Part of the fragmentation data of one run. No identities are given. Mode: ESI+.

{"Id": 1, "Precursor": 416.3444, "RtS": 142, "peaks": [[105.068, 3], [107.084, 5], [114.090, 9], [121.100, 4], [124.111, 6], [126.126, 10], [133.100, 5], [135.115, 5], [145.100, 7], [147.116, 19], [149.131, 3], [151.111, 3], [159.116, 11], [161.132, 98], [162.135, 12], [163.111, 5], [173.132, 6], [185.131, 3], [187.148, 3], [199.148, 4], [213.164, 3], [215.179, 4], [255.210, 74], [256.214, 14], [273.221, 100], [274.224, 18], [398.341, 90], [399.343, 25], [400.345, 4]]}

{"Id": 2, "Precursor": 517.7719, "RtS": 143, "peaks": [[85.027, 3], [91.037, 2], [97.027, 6], [114.089, 2], [115.037, 6], [126.127, 2], [127.038, 7], [133.049, 2], [133.100, 1], [145.048, 9], [145.100, 1], [147.116, 3], [159.116, 2], [161.131, 8], [162.135, 1], [163.059, 3], [173.132, 1], [223.061, 1], [241.070, 2], [255.209, 16], [256.213, 3], [273.220, 8], [274.224, 2], [398.340, 3], [399.342, 2], [416.351, 100], [417.355, 29], [418.358, 4], [435.274, 2]]}

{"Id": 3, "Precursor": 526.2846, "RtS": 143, "peaks": [[85.027, 7], [97.027, 12], [114.090, 6], [115.037, 12], [124.111, 6], [126.126, 9], [127.038, 11], [133.048, 5], [145.049, 20], [145.099, 5], [147.115, 8], [159.116, 5], [161.131, 38], [163.059, 6], [255.210, 33], [256.214, 6], [273.220, 9], [329.082, 5], [358.171, 12], [398.341, 7], [416.352, 100], [417.355, 28], [435.274, 5], [447.745, 7], [453.746, 6], [457.206, 79], [457.707, 32], [458.209, 6], [462.750, 16], [463.252, 8], [479.136, 12], [519.766, 90], [520.265, 51], [520.766, 14]]}

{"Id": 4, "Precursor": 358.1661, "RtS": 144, "peaks": [[97.027, 16], [98.974, 21], [110.973, 9], [116.984, 9], [119.084, 11], [126.124, 8], [131.083, 8], [135.117, 10], [145.102, 8], [147.116, 23], [158.996, 20], [159.113, 11], [161.012, 8], [161.132, 65], [162.136, 14], [170.996, 14], [173.132, 27], [177.006, 33], [182.998, 8], [189.006, 18], [194.996, 8], [195.018, 8], [201.007, 43], [207.016, 11], [213.006, 9], [219.016, 49], [231.015, 9], [237.028, 100], [238.034, 8], [255.211, 33], [256.215, 9], [261.027, 23], [273.220, 20], [279.039, 39], [297.028, 9], [345.046, 8]]}

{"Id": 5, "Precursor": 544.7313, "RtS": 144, "peaks": [[97.026, 4], [115.037, 8], [126.128, 4], [127.038, 6], [145.047, 10], [147.112, 4], [161.132, 11], [169.965, 4], [173.962, 4], [186.966, 6], [187.976, 6], [203.971, 6], [215.972, 9], [216.980, 4], [234.990, 8], [255.209, 21], [256.211, 6], [273.220, 15], [275.993, 36], [276.997, 12], [278.003, 4], [287.992, 8], [288.998, 14], [290.007, 6], [300.996, 5], [302.009, 4], [318.001, 4], [378.026, 18], [379.031, 10], [398.339, 7], [414.336, 13], [416.352, 100], [417.355, 26], [435.275, 8], [458.364, 6], [474.358, 7]]}

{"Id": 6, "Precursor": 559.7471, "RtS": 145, "peaks": [[107.084, 11], [121.100, 10], [149.095, 29], [161.132, 35], [162.131, 11], [163.109, 15], [201.007, 19], [219.015, 14], [237.025, 28], [255.037, 10], [255.213, 28], [256.213, 10], [279.039, 10], [317.685, 16], [326.690, 18], [345.048, 14], [363.060, 40], [381.070, 18], [389.710, 21], [390.208, 10], [398.344, 13], [416.351, 63], [417.355, 17], [457.205, 66], [457.710, 30], [458.212, 15], [470.731, 32], [471.234, 12], [479.132, 13], [519.753, 11], [527.760, 100], [528.265, 58], [528.766, 29], [536.753, 31], [537.265, 13], [557.779, 10]]}

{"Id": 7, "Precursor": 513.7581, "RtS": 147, "peaks": [[95.045, 10], [97.026, 14], [107.084, 16], [114.089, 12], [115.038, 24], [119.083, 8], [124.111, 10], [126.131, 13], [127.038, 9], [133.049, 11], [135.113, 9], [145.049, 9], [145.099, 8], [147.112, 10], [161.132, 61], [163.146, 8], [207.064, 7], [215.175, 7], [253.191, 7], [255.212, 32], [256.219, 11], [273.220, 18], [330.058, 7], [398.341, 8], [414.327, 9], [416.353, 100], [417.353, 16], [442.198, 25], [442.699, 7], [447.754, 8], [449.129, 18], [479.143, 9], [504.762, 14], [505.262, 15], [505.767, 7]]}

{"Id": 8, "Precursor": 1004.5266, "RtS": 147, "peaks": [[97.025, 1], [115.040, 1], [126.127, 1], [127.041, 1], [133.048, 1], [144.137, 1], [145.043, 1], [163.063, 1], [211.061, 1], [229.069, 1], [241.067, 1], [247.085, 1], [255.209, 2], [265.087, 1], [273.223, 4], [274.221, 1], [295.094, 1], [398.340, 2], [399.345, 1], [416.350, 5], [417.359, 1], [435.270, 1], [578.402, 2], [579.400, 1], [622.034, 1], [872.507, 1], [986.537, 1], [987.517, 1], [1002.516, 2], [1004.540, 100]]}

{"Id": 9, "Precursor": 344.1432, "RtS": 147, "peaks": [[89.037, 6], [91.053, 7], [105.032, 6], [117.033, 28], [119.047, 10], [133.064, 3], [145.027, 87], [146.033, 14], [149.058, 27], [150.063, 5], [151.075, 24], [163.073, 4], [177.054, 100], [178.059, 10], [209.077, 4]]}

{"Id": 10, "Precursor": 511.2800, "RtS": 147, "peaks": [[97.027, 28], [114.091, 27], [115.035, 28], [126.134, 21], [133.046, 13], [135.079, 13], [135.121, 17], [147.118, 24], [161.132, 65], [171.112, 17], [221.014, 16], [245.069, 14], [255.211, 58], [256.203, 20], [273.221, 22], [299.086, 15], [305.095, 14], [327.161, 13], [337.207, 13], [416.281, 13], [416.354, 100], [417.355, 46], [435.277, 16], [442.205, 23], [442.696, 14], [449.117, 19], [479.094, 13], [509.122, 13]]}

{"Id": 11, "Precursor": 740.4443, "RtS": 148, "peaks": [[97.025, 9], [114.090, 12], [126.126, 10], [127.039, 12], [144.138, 4], [145.049, 26], [145.100, 4], [147.117, 4], [161.131, 16], [163.058, 5], [255.210, 100], [256.213, 15], [273.221, 13], [398.344, 5], [399.335, 5], [416.347, 7], [435.279, 6], [597.331, 7], [722.445, 49], [723.449, 16], [724.456, 4]]}

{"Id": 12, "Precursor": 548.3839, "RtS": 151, "peaks": [[97.026, 7], [114.090, 10], [115.038, 16], [126.129, 9], [131.085, 9], [138.130, 6], [145.105, 12], [147.116, 6], [159.119, 8], [161.131, 59], [173.133, 9], [181.048, 7], [187.154, 6], [199.149, 7], [199.886, 6], [211.096, 11], [215.069, 6], [255.211, 100], [256.215, 26], [273.218, 15], [398.351, 7], [405.249, 20], [406.266, 14], [416.348, 13], [417.358, 8], [494.030, 6], [530.315, 7], [530.382, 96], [531.390, 22]]}

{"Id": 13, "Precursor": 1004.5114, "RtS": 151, "peaks": [[97.030, 52], [127.039, 52], [129.104, 52], [145.050, 67], [255.217, 62], [311.172, 49], [398.336, 58], [399.347, 47], [416.351, 100], [417.343, 49], [548.391, 50], [548.433, 54], [578.406, 63], [622.028, 76], [676.401, 48], [872.492, 63], [885.782, 50]]}

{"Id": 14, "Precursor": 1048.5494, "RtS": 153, "peaks": [[128.101, 36], [145.047, 43], [416.357, 27], [430.366, 100], [622.049, 28], [704.333, 26], [719.922, 26], [766.232, 31], [1030.531, 29], [1032.529, 33], [1046.560, 25]]}

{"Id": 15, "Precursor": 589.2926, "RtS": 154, "peaks": [[84.080, 8], [106.073, 7], [140.144, 8], [147.116, 27], [152.082, 7], [159.118, 7], [161.126, 8], [191.971, 7], [255.211, 36], [273.215, 11], [343.163, 100], [344.162, 21], [355.182, 7], [464.227, 6], [468.247, 7], [558.013, 35], [574.408, 55], [575.386, 6], [587.043, 17], [587.321, 6]]}

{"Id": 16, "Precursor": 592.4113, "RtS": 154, "peaks": [[97.026, 2], [105.065, 1], [120.085, 2], [123.039, 1], [128.107, 3], [133.098, 2], [138.129, 3], [140.110, 2], [140.141, 2], [147.114, 3], [151.075, 1], [161.131, 7], [165.120, 1], [169.094, 1], [189.004, 1], [213.168, 2], [255.211, 18], [256.216, 5], [273.221, 2], [343.166, 11], [344.170, 3], [345.177, 5], [346.679, 1], [356.205, 1], [436.273, 1], [470.267, 3], [574.417, 15], [575.409, 7], [592.419, 100]]}

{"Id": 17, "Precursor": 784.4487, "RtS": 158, "peaks": [[121.063, 8], [126.129, 7], [161.134, 13], [175.039, 7], [207.068, 100], [251.096, 7], [255.214, 37], [256.211, 18], [307.101, 16], [325.110, 41], [326.106, 7], [339.226, 8], [351.092, 19], [369.115, 25], [370.113, 8], [462.195, 28], [622.028, 15], [641.325, 17], [766.438, 14], [767.445, 10]]}

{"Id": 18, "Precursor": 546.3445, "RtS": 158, "peaks": [[110.071, 29], [111.054, 2], [114.090, 2], [145.049, 2], [156.076, 100], [157.075, 6], [161.131, 2], [183.117, 2], [199.146, 3], [213.162, 2], [224.152, 3], [227.142, 4], [227.177, 2], [229.155, 3], [255.172, 2], [295.207, 3], [319.244, 9], [320.249, 2], [337.220, 3], [337.255, 14], [338.252, 7], [446.317, 4], [447.320, 2], [448.320, 2], [464.319, 3], [465.329, 2], [474.309, 3], [492.321, 34], [493.326, 14], [494.324, 3], [510.332, 50], [511.337, 10], [512.334, 3], [528.270, 2], [528.344, 23], [529.343, 10]]}

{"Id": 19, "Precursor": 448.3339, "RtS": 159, "peaks": [[104.058, 6], [105.068, 16], [107.082, 9], [114.090, 12], [119.083, 6], [126.127, 18], [145.100, 24], [147.116, 11], [148.121, 7], [159.115, 18], [161.131, 14], [167.108, 10], [173.132, 25], [179.105, 8], [185.131, 8], [186.138, 14], [187.144, 24], [190.164, 8], [191.105, 6], [193.122, 16], [217.122, 9], [227.183, 9], [231.140, 9], [245.190, 6], [251.174, 14], [259.173, 7], [269.191, 17], [270.194, 6], [275.204, 9], [287.155, 9], [287.199, 81], [288.204, 24], [305.210, 36], [306.207, 14], [430.331, 100], [431.333, 38]]}

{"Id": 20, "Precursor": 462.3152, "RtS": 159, "peaks": [[107.081, 4], [124.115, 5], [137.095, 3], [159.117, 4], [175.036, 5], [177.058, 3], [237.160, 7], [238.168, 4], [255.175, 12], [273.144, 4], [273.186, 26], [274.169, 4], [281.163, 3], [283.166, 9], [283.204, 4], [301.183, 19], [302.185, 7], [315.057, 3], [319.194, 5], [339.219, 4], [444.311, 26], [445.314, 10], [462.321, 100]]}

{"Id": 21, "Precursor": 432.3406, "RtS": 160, "peaks": [[147.086, 5], [147.118, 11], [161.132, 41], [162.130, 8], [163.113, 10], [176.979, 7], [199.151, 7], [255.126, 5], [255.213, 14], [273.221, 58], [274.224, 11], [307.140, 6], [385.302, 9], [414.336, 100], [415.342, 19]]}

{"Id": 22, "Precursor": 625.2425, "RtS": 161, "peaks": [[201.054, 2], [287.948, 1], [289.943, 1], [291.938, 1], [297.113, 1], [323.091, 2], [331.954, 2], [351.960, 2], [353.954, 1], [393.971, 4], [413.978, 3], [415.974, 3], [455.985, 3], [457.985, 1], [460.176, 2], [475.993, 4], [477.989, 7], [478.990, 1], [488.170, 1], [540.007, 16], [541.009, 4], [558.016, 6], [559.022, 2], [622.029, 100], [623.033, 35]]}

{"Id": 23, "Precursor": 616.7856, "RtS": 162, "peaks": [[115.037, 31], [157.099, 22], [161.128, 32], [177.051, 92], [255.207, 25], [273.215, 16], [304.110, 17], [336.172, 21], [339.226, 39], [415.969, 22], [416.352, 53], [431.453, 17], [455.979, 23], [475.989, 25], [477.990, 20], [540.004, 100], [558.012, 32], [576.380, 17], [616.788, 37]]}

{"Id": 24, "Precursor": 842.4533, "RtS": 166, "peaks": [[147.043, 100], [256.129, 71], [295.099, 88], [313.154, 78], [438.884, 71], [622.024, 84], [649.281, 73], [840.444, 99]]}

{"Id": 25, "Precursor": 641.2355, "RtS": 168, "peaks": [[121.063, 10], [137.059, 4], [145.063, 7], [162.059, 3], [177.053, 8], [188.069, 6], [201.054, 15], [237.088, 3], [265.085, 8], [270.115, 8], [283.092, 3], [292.071, 5], [293.084, 20], [294.081, 6], [295.101, 4], [297.112, 4], [307.096, 26], [308.098, 6], [323.087, 5], [325.107, 100], [326.108, 19], [335.091, 5], [349.113, 3], [351.025, 4], [351.085, 56], [352.089, 7], [373.971, 3], [380.112, 8], [392.108, 3], [460.173, 5], [462.190, 11], [463.198, 4], [486.156, 7], [487.152, 4], [602.024, 23], [603.016, 3]]}

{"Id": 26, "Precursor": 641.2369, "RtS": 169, "peaks": [[137.059, 3], [145.063, 3], [162.051, 3], [175.040, 5], [177.052, 4], [188.066, 3], [201.053, 16], [233.058, 3], [237.091, 4], [265.085, 11], [270.113, 7], [271.108, 3], [279.101, 5], [293.079, 21], [294.086, 6], [295.093, 4], [297.112, 3], [307.095, 47], [308.059, 2], [308.101, 9], [319.062, 3], [323.086, 7], [325.107, 100], [326.110, 23], [351.086, 53], [352.086, 11], [380.114, 4], [460.173, 4], [462.192, 9], [463.199, 4], [486.154, 3], [487.161, 3], [488.172, 4], [582.024, 3], [602.025, 14], [603.030, 2]]}

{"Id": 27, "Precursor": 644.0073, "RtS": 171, "peaks": [[137.061, 17], [145.061, 9], [147.045, 16], [189.058, 6], [201.054, 31], [233.055, 8], [234.068, 7], [235.053, 7], [255.093, 6], [255.127, 6], [265.090, 16], [279.104, 7], [283.110, 7], [293.080, 27], [294.084, 16], [307.098, 61], [308.097, 12], [309.083, 8], [323.091, 12], [325.104, 100], [326.111, 32], [339.216, 9], [351.083, 50], [352.091, 23], [380.119, 21], [381.112, 8], [460.180, 8], [462.185, 22], [463.191, 6], [486.153, 8], [488.172, 10], [582.017, 14], [602.022, 37], [603.006, 6], [639.970, 7], [644.008, 25]]}

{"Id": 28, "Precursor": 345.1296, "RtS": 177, "peaks": [[105.032, 2], [158.063, 1], [165.069, 18], [166.077, 54], [167.081, 6], [193.077, 3], [199.030, 2], [201.046, 100], [202.047, 11], [203.044, 26], [204.047, 1]]}

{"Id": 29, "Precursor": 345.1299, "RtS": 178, "peaks": [[165.069, 24], [166.077, 72], [167.082, 10], [193.077, 4], [201.046, 100], [202.050, 14], [203.043, 24]]}

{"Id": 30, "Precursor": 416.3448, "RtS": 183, "peaks": [[91.054, 11], [107.085, 12], [120.082, 11], [123.040, 19], [145.099, 14], [146.105, 12], [147.067, 10], [161.132, 100], [167.072, 16], [170.990, 15], [201.164, 12], [207.077, 11], [211.102, 17], [255.214, 40], [256.202, 11], [273.224, 53], [274.224, 11], [398.340, 21], [399.356, 13]]}

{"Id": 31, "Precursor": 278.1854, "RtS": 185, "peaks": [[91.053, 23], [92.058, 3], [103.053, 4], [105.068, 31], [106.072, 4], [115.052, 9], [117.069, 48], [118.072, 4], [128.060, 3], [129.068, 20], [141.069, 7], [142.075, 3], [153.069, 7], [154.076, 3], [155.085, 31], [178.077, 31], [179.085, 40], [180.087, 6], [190.076, 5], [191.085, 100], [192.091, 33], [193.100, 19], [194.104, 3], [202.079, 5], [203.085, 34], [204.092, 37], [205.101, 56], [206.104, 12], [207.117, 4], [217.100, 10], [218.109, 71], [219.112, 15], [231.117, 4], [233.132, 75], [234.135, 14], [278.189, 22]]}

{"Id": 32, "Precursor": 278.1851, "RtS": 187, "peaks": [[91.052, 22], [103.053, 5], [105.068, 36], [106.072, 5], [115.053, 12], [116.056, 3], [117.069, 47], [118.072, 4], [128.061, 4], [129.068, 15], [141.069, 6], [153.069, 5], [154.075, 2], [155.084, 29], [156.089, 4], [165.070, 2], [178.077, 24], [179.084, 30], [180.087, 4], [190.076, 8], [191.084, 100], [192.091, 24], [193.100, 13], [202.078, 4], [203.084, 34], [204.091, 30], [205.100, 57], [206.103, 7], [207.114, 4], [216.094, 3], [217.101, 11], [218.108, 63], [219.111, 11], [231.118, 3], [233.132, 51], [234.135, 10]]}

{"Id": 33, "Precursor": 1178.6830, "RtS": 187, "peaks": [[126.054, 15], [127.066, 5], [129.102, 7], [138.053, 20], [144.063, 12], [154.048, 5], [161.092, 5], [167.034, 19], [168.062, 5], [172.058, 5], [173.126, 5], [179.035, 7], [186.074, 31], [189.085, 14], [190.091, 5], [196.062, 5], [197.043, 18], [204.085, 37], [205.091, 7], [214.067, 6], [215.057, 7], [217.083, 24], [256.084, 11], [260.150, 6], [274.093, 100], [275.092, 11], [288.115, 10], [292.102, 32], [293.108, 5], [316.124, 5], [366.143, 6], [451.156, 5], [532.187, 5], [603.225, 7], [1097.626, 5], [1098.617, 7]]}

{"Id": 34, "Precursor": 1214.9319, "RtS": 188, "peaks": [[120.080, 6], [121.028, 9], [126.053, 14], [129.103, 4], [138.053, 14], [144.065, 9], [161.091, 6], [167.035, 10], [168.066, 8], [170.079, 4], [171.074, 5], [178.046, 4], [179.034, 7], [186.077, 31], [189.088, 17], [196.058, 8], [197.044, 12], [201.128, 5], [204.087, 29], [205.086, 4], [214.068, 5], [217.080, 25], [226.119, 5], [232.081, 5], [238.070, 5], [245.073, 4], [256.083, 13], [274.091, 100], [275.096, 10], [288.115, 7], [292.102, 22], [316.124, 4], [366.138, 6], [385.131, 4], [498.222, 4], [514.170, 4]]}

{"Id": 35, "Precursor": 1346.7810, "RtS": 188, "peaks": [[120.082, 9], [123.043, 5], [126.053, 19], [129.099, 6], [138.054, 24], [144.065, 11], [161.093, 9], [167.038, 16], [168.065, 8], [173.125, 6], [179.034, 12], [186.074, 56], [187.076, 6], [189.084, 6], [191.115, 5], [196.060, 7], [201.079, 7], [204.087, 77], [205.090, 10], [214.066, 7], [215.058, 6], [217.081, 19], [219.107, 5], [256.082, 14], [274.092, 100], [275.095, 13], [288.118, 14], [292.102, 41], [366.127, 7], [417.156, 9], [454.149, 6], [532.199, 6], [585.213, 7], [659.242, 5], [1097.596, 8], [1281.929, 6]]}

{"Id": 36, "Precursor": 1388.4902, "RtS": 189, "peaks": [[120.080, 10], [126.053, 13], [129.099, 6], [138.052, 16], [139.057, 5], [167.033, 17], [186.076, 32], [187.076, 5], [188.092, 5], [189.092, 12], [197.043, 11], [200.103, 5], [201.083, 6], [204.086, 43], [215.053, 7], [217.083, 25], [226.118, 5], [256.076, 19], [274.091, 100], [275.091, 8], [284.124, 8], [288.121, 11], [292.105, 61], [298.176, 5], [309.131, 5], [366.137, 15], [367.143, 5], [387.155, 5], [495.195, 5], [532.183, 11], [585.219, 5], [1286.391, 5], [1346.604, 5], [1347.233, 5], [1385.098, 7]]}

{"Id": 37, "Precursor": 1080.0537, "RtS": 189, "peaks": [[121.026, 6], [126.053, 16], [138.055, 6], [144.064, 6], [150.056, 5], [151.043, 4], [159.091, 5], [161.089, 8], [167.034, 8], [168.069, 9], [169.071, 6], [178.049, 7], [184.059, 6], [186.077, 27], [189.088, 31], [190.088, 4], [196.058, 10], [197.043, 9], [204.086, 27], [208.058, 5], [214.073, 7], [215.057, 9], [217.053, 6], [217.082, 43], [256.085, 8], [274.093, 100], [275.093, 10], [288.117, 15], [292.102, 28], [293.108, 5], [316.111, 6], [366.144, 8], [389.162, 5], [397.162, 5], [551.227, 5], [672.251, 4]]}

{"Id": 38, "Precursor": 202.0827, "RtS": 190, "peaks": [[91.052, 4], [103.054, 18], [104.058, 3], [115.052, 19], [116.061, 3], [117.068, 41], [118.072, 5], [126.044, 7], [127.052, 29], [128.058, 3], [131.048, 6], [144.054, 1], [145.063, 100], [146.066, 14], [155.059, 65], [156.035, 1], [156.064, 5], [166.077, 1]]}

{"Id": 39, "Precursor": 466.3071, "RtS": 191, "peaks": [[119.084, 12], [145.101, 15], [147.116, 17], [157.103, 16], [158.081, 20], [159.115, 36], [173.133, 17], [175.108, 16], [183.118, 16], [185.092, 16], [185.130, 23], [197.134, 21], [199.145, 25], [209.132, 73], [210.139, 17], [211.145, 17], [213.163, 56], [214.164, 18], [225.162, 25], [227.144, 57], [227.175, 17], [228.147, 14], [228.187, 13], [229.157, 15], [237.163, 13], [241.193, 16], [243.170, 19], [293.226, 16], [309.257, 13], [319.241, 66], [320.241, 17], [337.250, 100], [338.257, 27], [339.260, 11], [412.282, 97], [413.289, 30]]}

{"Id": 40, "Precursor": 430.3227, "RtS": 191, "peaks": [[84.075, 5], [112.075, 29], [113.081, 3], [119.082, 3], [140.107, 5], [153.091, 4], [161.102, 3], [161.132, 4], [164.102, 3], [207.076, 3], [209.138, 3], [227.122, 3], [241.146, 3], [271.202, 9], [292.198, 5], [412.245, 3], [412.319, 100], [413.318, 28], [414.334, 5]]}

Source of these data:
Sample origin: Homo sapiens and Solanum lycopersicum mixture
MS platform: maXis
Preparation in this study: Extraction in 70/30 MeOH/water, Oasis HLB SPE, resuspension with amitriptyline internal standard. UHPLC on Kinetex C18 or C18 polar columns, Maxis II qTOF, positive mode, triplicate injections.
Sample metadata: material: mixture of human serum (NIST SRM 1950), human fecal extracts and tomato seedling extract; extract: 70/30 methanol/water, SPE Oasis HLB; serum percent: 50
Data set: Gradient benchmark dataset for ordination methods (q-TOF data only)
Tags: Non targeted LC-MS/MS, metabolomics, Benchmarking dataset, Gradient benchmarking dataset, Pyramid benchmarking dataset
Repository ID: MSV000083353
